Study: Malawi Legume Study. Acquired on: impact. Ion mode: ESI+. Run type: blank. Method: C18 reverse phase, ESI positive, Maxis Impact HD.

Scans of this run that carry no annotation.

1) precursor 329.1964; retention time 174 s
99.9816 11
131.0687 10
133.0291 11
133.0896 12
149.0578 100
208.0189 10
219.0118 12
243.0535 8
258.1747 11
316.0750 9

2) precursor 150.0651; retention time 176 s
103.0394 23
104.0143 28
105.0336 100
106.0359 14
110.0603 23
122.0205 23
136.0467 21
139.0454 28
140.9721 23
150.0651 52

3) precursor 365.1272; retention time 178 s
99.1165 46
149.0323 46
161.0337 63
163.0770 56
247.8813 44
266.9367 44
343.0345 85
351.1717 48
357.2340 52
363.1765 100

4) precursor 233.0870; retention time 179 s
83.0507 63
109.0732 68
137.0090 85
163.0263 68
197.0081 51
213.0731 66
215.1198 100
215.1624 51
217.1049 54
218.1206 80

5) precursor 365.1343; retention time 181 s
89.0562 5
149.0214 12
173.1190 7
251.0808 7
299.0752 6
326.1351 6
328.9963 8
344.1459 5
346.1500 6
365.1357 100

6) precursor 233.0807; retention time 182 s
109.0682 10
123.0864 9
131.0084 6
161.0592 7
173.0150 7
186.9253 7
209.0610 6
210.9740 6
217.1086 7
233.0783 100

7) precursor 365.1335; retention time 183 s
149.0200 8
154.9425 7
187.0242 7
221.9245 6
278.9469 7
282.8413 7
286.1474 7
323.2468 7
340.1086 6
365.1380 100

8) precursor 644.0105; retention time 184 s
204.9623 10
341.9409 8
346.8383 11
347.0090 9
443.0685 10
594.6786 12
602.0192 10
641.2110 8
642.3474 20
644.0106 100

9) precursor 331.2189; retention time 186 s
105.0322 11
149.0598 100
150.0650 13
215.0235 3
238.0171 2
301.9113 2
325.0897 3
329.1982 5

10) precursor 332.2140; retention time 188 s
77.0078 3
95.0487 2
105.0369 7
149.0596 100
150.0616 12
153.0910 2
259.0346 3
315.1231 3
328.0158 3
332.2118 28

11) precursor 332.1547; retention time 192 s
105.0329 7
112.9913 2
149.0594 100
150.0634 15
169.0971 3
171.0113 3
204.7685 3
269.1226 3
302.2643 3
311.1223 3

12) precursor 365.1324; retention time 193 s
131.0049 7
191.0863 6
240.0043 8
253.0462 5
257.0880 6
289.8932 6
305.0842 5
322.1212 6
357.2345 5
365.1346 100

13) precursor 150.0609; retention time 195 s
105.0342 100
117.0117 16
134.0110 38
136.0179 29
144.9803 18
146.0303 39

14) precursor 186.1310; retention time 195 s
76.0259 8
84.9603 16
126.0521 9
144.0038 8
146.1116 9
163.1155 100
164.1128 12
181.1272 76
181.9515 9
186.1297 15

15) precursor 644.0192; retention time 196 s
175.0788 38
248.9562 45
267.0262 41
337.1331 36
374.9614 38
393.0909 39
565.2458 39
622.0734 59
641.0232 100
641.2479 50

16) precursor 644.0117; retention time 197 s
150.0650 7
280.0327 8
303.0739 8
444.4843 10
541.8810 7
641.0072 26
641.3596 8
641.5156 10
642.3458 8
644.0117 100

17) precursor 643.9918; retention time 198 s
149.0572 100
189.0287 48
245.1821 48
331.2033 48
387.1818 70
415.1771 62
473.9656 60
491.0993 53
641.0369 52
641.0919 62

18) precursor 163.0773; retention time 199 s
105.0318 79
128.0232 100
131.0296 79
136.0777 82
137.0544 88
140.0307 62
145.1046 59
148.0493 94

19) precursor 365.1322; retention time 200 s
144.0783 59
149.0257 63
151.0955 51
177.1121 100
207.0202 51
209.1184 49
255.0217 63
262.9394 47
266.1494 47
357.0143 47

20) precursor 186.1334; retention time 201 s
75.0249 9
96.0173 8
102.9747 8
127.0938 18
145.1031 31
163.1155 97
164.1163 9
181.0176 9
181.1249 100
186.1300 12

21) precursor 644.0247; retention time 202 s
133.0902 55
149.0619 100
292.9482 58
296.0238 55
351.9973 57
448.9941 66
455.3144 57
527.9295 94
536.2196 58
641.3571 83

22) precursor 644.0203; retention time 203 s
133.0853 81
148.1871 67
226.2057 74
241.0221 77
251.1309 72
306.9951 77
315.1313 100
371.0622 88
439.3054 86
510.3775 77

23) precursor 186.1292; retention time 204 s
75.0251 7
95.0143 5
127.0912 5
143.0176 5
145.1036 9
163.1143 100
167.1346 5
181.1259 53
182.1288 11
186.1322 21

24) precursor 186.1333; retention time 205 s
75.0257 22
79.0234 15
127.0945 44
134.0259 12
145.1088 19
163.1155 100
164.1145 19
174.0669 11
180.0304 12
181.1263 79

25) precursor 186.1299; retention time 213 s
79.0235 15
93.0384 13
129.0638 9
133.0470 10
145.1051 15
163.1140 100
168.1377 8
177.0196 16
181.1243 71
186.1291 22

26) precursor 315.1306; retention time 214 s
97.0646 2
105.0326 10
149.0599 100
150.0623 10
236.9600 2
237.0678 2
260.9547 2
313.2044 2

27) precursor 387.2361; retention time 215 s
117.0916 4
189.1243 3
255.1261 3
279.9886 3
280.0927 3
293.0658 3
368.2745 5
376.9855 3
385.2331 7
387.2364 100

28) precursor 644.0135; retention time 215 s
169.9860 9
191.0215 9
328.1924 9
341.0513 11
450.2504 9
479.9665 9
566.5563 9
602.0155 13
641.0021 15
644.0081 100

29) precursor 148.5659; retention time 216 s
95.0457 14
102.9721 13
105.0345 100
106.0353 11

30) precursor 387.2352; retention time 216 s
118.0841 3
125.1021 4
209.1243 3
234.9495 3
297.3338 4
310.8895 3
333.9449 3
369.1592 4
385.2326 5
387.2358 100

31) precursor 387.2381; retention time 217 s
166.0885 5
178.9987 7
203.2388 6
268.0431 5
274.9207 6
284.0918 5
367.6950 6
385.2000 6
385.2317 11
387.2337 100

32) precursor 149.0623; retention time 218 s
80.9912 2
95.0489 3
97.0060 2
99.0046 2
105.0324 17
122.0218 1
130.0854 1
132.0032 4
133.0397 2
149.0594 100

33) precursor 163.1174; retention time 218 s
89.0091 50
105.0351 100
107.0265 43
114.0286 60
120.9818 44
137.0532 97
140.0625 54
149.0716 56
152.0114 66
160.0706 51

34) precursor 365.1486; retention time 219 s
93.0713 43
97.0644 100
143.0106 43
157.0980 55
255.0847 46
286.1340 50
306.0094 52
319.1623 52
344.7292 66
349.2099 59

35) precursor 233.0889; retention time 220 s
102.9655 69
142.9642 90
148.1191 59
168.9803 49
170.0522 67
173.0110 59
182.0985 59
195.0380 79
199.1215 59
225.0651 100

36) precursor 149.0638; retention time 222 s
97.9653 12
99.0027 15
105.0320 100
121.0126 12
122.0217 35
130.0893 10
132.0978 9
138.0307 16

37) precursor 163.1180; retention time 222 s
116.9702 32
117.0449 30
120.0248 31
128.0544 46
128.0938 38
137.0552 100
140.0338 29
141.0266 31
144.8453 47
163.1219 38

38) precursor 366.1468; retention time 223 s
89.0614 21
120.0748 23
131.0828 22
149.0715 22
181.0909 22
215.0658 22
249.1165 21
295.0334 25
364.1718 22
366.1425 100

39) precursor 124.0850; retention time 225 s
102.9699 3
107.0732 6
124.0858 100

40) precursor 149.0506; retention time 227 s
88.0712 26
95.0521 24
105.0359 100
106.0347 19
122.0191 40
131.0356 29
136.0420 37

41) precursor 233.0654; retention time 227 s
124.0776 100
133.0632 97
161.0922 49
163.1176 65
167.0582 81
186.9964 86
187.9993 65
188.0896 49
198.0212 73
215.0215 54

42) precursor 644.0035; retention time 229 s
149.0598 10
315.1159 14
387.0793 12
395.1215 15
398.0162 12
407.0555 12
557.0114 11
602.9858 14
628.0372 11
644.0126 100

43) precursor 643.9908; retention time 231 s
150.9712 100
230.0654 95
257.0388 65
263.0828 65
280.0201 65
298.9683 77
335.0808 81
481.0757 93
492.0233 70
601.5290 86

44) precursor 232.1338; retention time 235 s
130.0219 85
134.0603 72
140.0367 61
149.0907 72
154.0722 72
173.0217 65
174.0943 100
175.0165 70
181.1187 61
209.0632 70

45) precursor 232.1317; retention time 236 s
97.0128 67
131.9752 53
155.0881 53
174.0961 73
176.9395 53
179.0246 65
183.0948 71
189.0448 63
199.1576 57
203.1158 100

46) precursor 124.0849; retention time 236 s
109.0269 7
112.0371 8
124.0864 100

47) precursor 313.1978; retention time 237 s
105.0335 5
149.0604 100
150.0614 3
246.0775 3
253.1033 3
263.0168 4
267.2155 3
271.1557 2
283.0536 3
313.2002 43

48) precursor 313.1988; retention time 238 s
99.9751 2
124.1166 2
141.0003 2
149.0594 100
150.0602 6
219.0225 2
270.9038 3
280.0306 3
288.0221 2
313.1977 73

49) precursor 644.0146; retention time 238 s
137.0960 10
170.9489 10
174.9846 10
175.0343 12
230.0846 12
238.0441 12
403.0569 14
413.8805 9
569.3138 10
644.0080 100

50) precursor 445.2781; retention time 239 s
99.0794 3
123.0455 4
167.0930 3
224.8090 3
365.0042 3
407.0291 5
407.0556 4
413.9998 2
426.3311 3
445.2766 100

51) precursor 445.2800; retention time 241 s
77.0048 6
290.0901 7
310.9326 7
325.0252 6
334.2968 6
339.9774 6
368.8517 7
368.9225 6
443.3343 11
445.2743 100

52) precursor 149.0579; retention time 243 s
95.0510 5
105.0331 14
106.0375 5
121.0396 6
123.1209 5
125.0109 3
149.0582 100

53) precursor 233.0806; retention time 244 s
107.0595 8
144.0576 10
149.0574 6
170.0327 8
178.9746 6
190.9712 8
210.9654 7
215.0237 12
228.0242 6
233.0788 100

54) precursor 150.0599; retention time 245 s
105.0011 12
105.0333 100
140.0245 14
150.0636 42

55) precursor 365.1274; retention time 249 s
149.0241 100
154.0188 32
178.9609 33
244.8928 37
306.9976 29
312.0163 27
321.0745 29
341.9613 42
349.0238 29
363.1038 28

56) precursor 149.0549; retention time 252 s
105.0330 100
111.0434 23
122.0270 31

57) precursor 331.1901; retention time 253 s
105.0351 9
145.0665 5
149.0589 100
150.0658 8
191.0252 5
203.1067 16
224.9536 4
243.1716 6
329.1636 5
331.1939 51

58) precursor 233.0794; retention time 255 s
85.0300 9
97.1024 9
136.0084 7
139.0504 8
164.0792 9
193.0214 8
199.1741 7
205.0377 8
215.0192 7
233.0807 100

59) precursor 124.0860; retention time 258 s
83.0557 5
124.0875 100

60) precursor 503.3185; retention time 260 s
116.0311 4
118.0966 4
124.0128 4
291.9477 4
307.9980 4
330.2045 5
373.0794 4
450.6578 4
483.3565 9
503.3175 100
